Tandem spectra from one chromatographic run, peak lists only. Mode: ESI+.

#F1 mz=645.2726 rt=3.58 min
strong (>30%): 645.273
medium (5-30%): 174.055 195.137 215.120 243.108 285.119 303.130 304.137 483.214 541.259 615.238
weak (<5%): 81.070 145.105 166.049 185.044 226.082 301.193 398.726

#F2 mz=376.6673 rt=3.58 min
strong (>30%): 376.666
medium (5-30%): 340.662 354.651 355.152
weak (<5%): 241.097 291.132 295.150 312.150 322.166 326.140 333.142 334.136 339.669 353.093 353.651 354.170 356.664 368.170

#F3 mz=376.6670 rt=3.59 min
strong (>30%): 354.653 376.666
medium (5-30%): 340.657 355.157 355.652
weak (<5%): 177.085 200.078 252.097 306.141 312.146 314.066 340.116 341.162 341.666 353.667 362.671 368.168 370.142

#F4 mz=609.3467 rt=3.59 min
strong (>30%): 305.247 307.260 308.266 323.260 325.275
medium (5-30%): 109.101 121.100 123.114 137.128 153.129 165.123 169.120 207.061 287.235 289.250 343.284 361.091 362.098

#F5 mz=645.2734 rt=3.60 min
strong (>30%): 243.115 303.134 645.275
medium (5-30%): 145.027 180.110 206.082 219.006 255.111 284.218 285.118 331.127 354.676 379.209 385.665 437.821 542.295 604.318 617.252

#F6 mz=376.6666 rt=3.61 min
strong (>30%): 354.653 376.668
medium (5-30%): 340.659
weak (<5%): 107.050 160.072 202.063 211.092 215.106 251.123 322.120 326.662 332.041 332.659 345.224 348.081 355.154 363.089 367.661

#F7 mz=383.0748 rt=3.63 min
strong (>30%): 105.033 367.267
medium (5-30%): 106.035 117.091 175.130 193.146 212.169 218.120 223.069 230.112 240.028 273.056 277.152 291.218 302.130 359.146 368.279 381.089

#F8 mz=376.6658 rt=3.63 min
strong (>30%): 354.658 376.665
medium (5-30%): 102.091 127.054 133.087 178.079 215.062 219.015 239.176 251.122 267.124 271.116 272.078 294.086 296.131 324.113 355.151 367.661

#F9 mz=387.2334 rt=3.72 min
strong (>30%): 387.233
weak (<5%): 95.086 124.048 132.000 157.063 175.138 177.050 191.024 207.066 209.068 302.982 303.149 359.087 361.020 367.081 367.208 368.071 383.080

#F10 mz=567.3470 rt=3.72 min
strong (>30%): 185.094 318.096 327.202 355.196 454.263 567.352
medium (5-30%): 105.018 121.100 127.041 149.099 157.094 230.151 243.117 249.056 258.154 303.077 565.178 565.296

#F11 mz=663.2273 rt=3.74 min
strong (>30%): 121.100 149.094
medium (5-30%): 105.033 105.078 155.063 162.098 208.092 269.146 293.070 312.158 353.086 361.093 379.266 507.123 563.153 591.174 630.273 661.366

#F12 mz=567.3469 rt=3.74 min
strong (>30%): 242.115 567.346
medium (5-30%): 125.098 145.048 149.131 224.101 249.059 265.256 283.266 305.157 318.097 327.201 355.193 356.207 454.268 454.293 455.263 477.743

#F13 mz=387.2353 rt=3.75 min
strong (>30%): 387.234
medium (5-30%): 385.214
weak (<5%): 97.065 103.077 147.113 175.038 185.069 201.038 207.066 211.089 213.145 215.085 219.170 223.095 275.212 311.147 341.105 343.040

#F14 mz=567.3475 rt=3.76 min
strong (>30%): 355.200 567.347
medium (5-30%): 85.033 133.023 167.065 197.131 224.100 242.113 283.264 284.123 325.097 327.145 327.222 356.190 454.271 455.289 463.198 539.347

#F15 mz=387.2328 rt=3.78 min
strong (>30%): 387.237
medium (5-30%): 175.075 177.054 219.077 224.071 242.112 257.154 269.135 275.203 302.046 303.135 314.966 329.333 333.061 345.152 346.424 363.230 369.186

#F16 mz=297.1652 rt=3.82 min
strong (>30%): 297.166
medium (5-30%): 105.032 115.047 129.071 145.132 147.109 188.115 189.003 189.124 203.160 234.113 247.081 256.080 279.147 279.198 279.224 280.225 295.124

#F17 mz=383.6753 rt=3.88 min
strong (>30%): 383.674
medium (5-30%): 374.671
weak (<5%): 174.057 203.091 216.123 217.102 232.085 273.189 298.136 313.135 320.091 326.163 361.176 361.686 368.672 369.176 369.677 375.171

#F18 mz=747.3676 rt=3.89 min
strong (>30%): 383.677 384.177
medium (5-30%): 207.063 276.132 298.134 374.679 384.678 391.665 496.210 609.299 692.368 704.371 720.364 722.387 723.389 732.374 733.379 747.376

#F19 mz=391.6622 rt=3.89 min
strong (>30%): 382.653 391.659
medium (5-30%): 124.992 128.036 151.131 191.123 244.062 248.112 324.059 354.139 360.087 366.107 368.658 376.666 378.668 383.162 389.236 389.267

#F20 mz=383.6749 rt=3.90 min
strong (>30%): 383.675
medium (5-30%): 374.669
weak (<5%): 130.067 136.074 269.081 298.136 299.169 306.137 313.131 314.167 327.663 351.086 361.161 368.669 369.171 369.664 374.141 375.167

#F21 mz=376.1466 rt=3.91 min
strong (>30%): 130.064 376.147
medium (5-30%): 170.058 258.086 318.115 325.119 367.119 374.156
weak (<5%): 129.054 131.070 173.981 189.019 213.106 264.041 265.157 284.082 295.126 356.428

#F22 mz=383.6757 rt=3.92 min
strong (>30%): 383.676
medium (5-30%): 374.669 375.168
weak (<5%): 107.044 130.062 187.104 192.073 193.136 216.064 258.145 273.140 360.673 361.670 362.144 363.222 368.669 369.180 369.675

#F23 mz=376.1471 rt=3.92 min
strong (>30%): 376.146
medium (5-30%): 130.064 170.060 313.123
weak (<5%): 130.999 133.099 172.067 173.003 187.063 231.071 239.068 297.096 312.140 315.084 315.128 316.117 339.058 374.147

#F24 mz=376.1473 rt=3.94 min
strong (>30%): 376.146
medium (5-30%): 130.065 170.058
weak (<5%): 109.067 129.029 131.074 168.052 184.066 195.074 210.052 219.075 239.081 322.106 339.150 355.154 357.134 364.206 367.138

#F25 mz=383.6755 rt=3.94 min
strong (>30%): 383.675
medium (5-30%): 85.029 87.004 108.092 130.064 190.048 194.071 243.105 265.114 303.135 313.141 318.127 321.106 333.171 360.659 370.171 374.676 377.673

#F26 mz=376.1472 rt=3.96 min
strong (>30%): 376.149
medium (5-30%): 128.060 130.066 158.053 188.023 213.061 228.055 241.003 248.086 259.101 268.100 283.115 322.364 329.130 331.077 333.093 362.147 365.155

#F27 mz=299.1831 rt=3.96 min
strong (>30%): 299.180
medium (5-30%): 107.084 142.083 147.028 161.135 162.072 189.129 241.147 247.138 259.129 281.177 282.107 286.048 297.166

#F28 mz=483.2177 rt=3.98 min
strong (>30%): 483.213
medium (5-30%): 107.086 145.048 146.097 149.130 173.131 175.156 184.055 184.075 224.072 286.116 299.066 305.249 387.168 454.109 472.666 476.142 480.263

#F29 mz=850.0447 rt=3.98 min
strong (>30%): 808.000
medium (5-30%): 121.080 177.053 207.062 269.129 269.184 306.154 369.111 412.311 413.187 432.948 511.280 675.974 761.842 805.329 809.000 847.297 850.049

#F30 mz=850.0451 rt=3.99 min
strong (>30%): 807.999
medium (5-30%): 165.077 189.045 207.065 207.127 245.931 265.104 269.173 395.171 398.036 453.090 579.071 644.753 731.339 811.837 827.413 848.366 850.039

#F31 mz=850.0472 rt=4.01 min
strong (>30%): 808.001
medium (5-30%): 127.039 135.046 138.059 177.124 191.145 211.133 245.943 246.926 276.098 331.210 600.220 660.786 695.988 727.293 762.302 769.232 809.008

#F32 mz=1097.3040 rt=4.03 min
strong (>30%): 381.092
medium (5-30%): 382.097 739.200 740.198
weak (<5%): 366.061 373.223 381.036

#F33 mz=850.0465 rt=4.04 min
strong (>30%): 808.003 809.014
medium (5-30%): 161.028 181.047 187.141 229.930 251.054 258.190 284.226 289.054 303.084 346.054 417.187 435.165 557.664 675.974 846.420 850.047

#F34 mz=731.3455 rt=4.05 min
strong (>30%): 728.390 729.314 731.345
medium (5-30%): 152.112 173.133 212.109 219.112 224.100 273.114 282.145 284.153 326.134 415.236 421.129 428.099 567.245 569.298 620.221

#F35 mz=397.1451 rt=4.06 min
strong (>30%): 397.144
medium (5-30%): 177.008 199.122 208.024 321.072 325.121 374.652
weak (<5%): 89.057 145.028 149.062 179.103 235.057 253.182 288.936 348.165 351.793 387.061 395.203

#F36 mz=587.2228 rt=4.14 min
strong (>30%): 159.114 389.163
medium (5-30%): 105.069 109.029 127.040 145.120 151.109 160.118 177.108 177.128 267.147 299.156 305.103 349.193 371.150 537.322 540.243 585.293

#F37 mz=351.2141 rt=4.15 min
strong (>30%): 351.210
medium (5-30%): 101.059 132.102 168.064 266.056 269.026 274.087 276.200 321.074 333.291
weak (<5%): 137.041 189.165 222.149 259.144 263.113 323.015 332.167 349.173

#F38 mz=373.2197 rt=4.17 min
strong (>30%): 373.216
medium (5-30%): 120.985 173.079 183.087 207.065 207.098 244.095 263.075 281.193 289.098 301.140 317.062 325.067 330.166 334.121 338.266 360.074 371.187

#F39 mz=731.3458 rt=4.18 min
strong (>30%): 731.350
medium (5-30%): 109.028 111.082 155.103 164.072 177.054 187.110 207.067 270.183 311.178 324.716 330.210 340.712 400.059 445.154 489.283 503.217 569.292

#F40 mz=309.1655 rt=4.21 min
strong (>30%): 309.166
medium (5-30%): 81.072 112.990 115.075 116.078 135.120 159.097 165.090 165.125 184.051 187.047 189.115 215.115 220.999 223.164 251.160 275.194 307.198

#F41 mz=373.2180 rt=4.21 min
strong (>30%): 325.121 373.219
medium (5-30%): 172.090 178.061 191.037 196.040 219.013 244.999 252.092 262.996 293.131 318.116 325.206 333.127 343.102 345.056 365.655 371.244

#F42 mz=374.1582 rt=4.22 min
strong (>30%): 325.127 374.160
medium (5-30%): 119.016 145.098 149.128 182.064 189.036 191.071 211.059 212.113 219.056 237.084 257.112 311.063 318.107 320.272 333.111 358.213

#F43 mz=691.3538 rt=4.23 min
strong (>30%): 269.174
medium (5-30%): 79.053 145.046 165.056 185.102 207.152 211.091 270.178 275.199 349.239 350.248 398.123 413.218 451.183 465.213 511.286 547.712 691.363

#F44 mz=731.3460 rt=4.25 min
strong (>30%): 731.348
medium (5-30%): 173.103 207.064 221.077 350.234 385.226 421.118 449.194 450.284 569.252 570.260 578.229 656.271 701.842 727.440 729.327 729.776
weak (<5%): 125.096

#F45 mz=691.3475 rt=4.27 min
strong (>30%): 269.174
medium (5-30%): 85.064 145.093 149.126 177.124 251.152 270.179 349.231 385.266 413.212 431.225 439.261 489.288 511.298 512.298 575.263 673.343 691.345

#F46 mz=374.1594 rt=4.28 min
strong (>30%): 211.057 244.097 252.092 325.119 333.122 374.160
medium (5-30%): 147.029 156.038 167.021 177.009 181.078 191.017 200.062 269.110 273.103 311.067 318.108 326.126

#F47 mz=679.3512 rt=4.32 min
strong (>30%): 635.358 679.357
medium (5-30%): 159.081 247.059 257.174 318.065 319.113 371.133 391.298 400.167 410.322 477.834 517.293 593.358 636.335 636.361 665.206 676.236

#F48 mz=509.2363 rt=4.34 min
strong (>30%): 509.234
medium (5-30%): 85.026 95.088 105.020 109.058 109.103 145.048 148.117 158.989 189.121 195.139 259.177 263.181 289.051 317.098 385.210 402.225 491.225

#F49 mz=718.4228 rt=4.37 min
strong (>30%): 435.342 453.338 679.386 718.426
medium (5-30%): 83.084 109.027 133.086 171.028 173.112 177.102 187.047 207.068 283.179 435.310 443.148 457.310 637.361 695.282

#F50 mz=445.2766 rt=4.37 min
strong (>30%): 445.274
weak (<5%): 131.053 157.096 176.137 188.998 200.142 208.065 219.058 282.123 286.086 308.089 315.051 332.070 405.122 406.126 426.169 426.309 427.289

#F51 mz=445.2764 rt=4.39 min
strong (>30%): 445.276
medium (5-30%): 425.212
weak (<5%): 138.970 149.136 169.069 196.099 213.053 225.160 225.870 301.046 315.046 322.150 364.652 375.238 380.774 400.151 442.336 443.266

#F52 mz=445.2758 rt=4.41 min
strong (>30%): 445.275
medium (5-30%): 187.152 191.174 214.877 388.273
weak (<5%): 115.076 167.053 254.938 255.212 263.923 271.079 283.137 313.855 344.092 369.157 371.136 428.102 429.131

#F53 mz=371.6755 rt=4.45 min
strong (>30%): 371.676
medium (5-30%): 340.653 341.162 349.666 360.082 362.667
weak (<5%): 194.082 199.127 240.118 248.110 285.146 301.148 312.149 326.659 328.144 343.085 358.173 363.173

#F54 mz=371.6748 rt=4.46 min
strong (>30%): 343.080 371.676
medium (5-30%): 153.015 299.055 315.080 326.664 327.651 340.656 344.081 349.660 357.095 358.104
weak (<5%): 165.054 285.145 314.073 327.043 328.143 329.103

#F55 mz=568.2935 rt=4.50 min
strong (>30%): 99.044 568.292
medium (5-30%): 100.044 169.074 173.132 191.142 231.062 285.254 347.167 395.115 485.191 526.512
weak (<5%): 139.010 205.097 348.162 451.145 513.199 556.676

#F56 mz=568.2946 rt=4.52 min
strong (>30%): 99.043 568.296
medium (5-30%): 87.006 147.120 156.090 160.095 231.124 240.052 243.116 243.153 259.049 347.172 348.182 395.103 479.704 484.177 524.228 551.255

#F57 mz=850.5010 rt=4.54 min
strong (>30%): 585.419 807.996 811.465 850.496
medium (5-30%): 89.060 97.099 133.086 134.092 184.015 251.299 353.074 527.314 567.424 586.412 607.398 769.442 769.487 809.040

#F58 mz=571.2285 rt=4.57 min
strong (>30%): 159.116 323.174 571.229
medium (5-30%): 117.069 160.120 177.128 324.177 569.291
weak (<5%): 81.034 115.053 127.038 131.086 147.054 148.061 267.137 305.165 526.501 527.234

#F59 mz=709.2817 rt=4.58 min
strong (>30%): 321.165 381.056 411.103 412.106
medium (5-30%): 150.091 219.057 226.081 242.102 267.078 291.196 293.056 321.113 322.172 365.217 366.227 441.298 461.335 533.142

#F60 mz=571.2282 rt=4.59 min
strong (>30%): 569.292 571.228
medium (5-30%): 117.069 159.116 177.127 323.175
weak (<5%): 115.054 127.040 147.054 149.097 160.114 169.099 231.051 305.166 324.178 457.204 504.196 526.501

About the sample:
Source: Citrus sinensis
Instrument: maXis 4G
Sample: extract: ethanol (100%); material: leaf
Title: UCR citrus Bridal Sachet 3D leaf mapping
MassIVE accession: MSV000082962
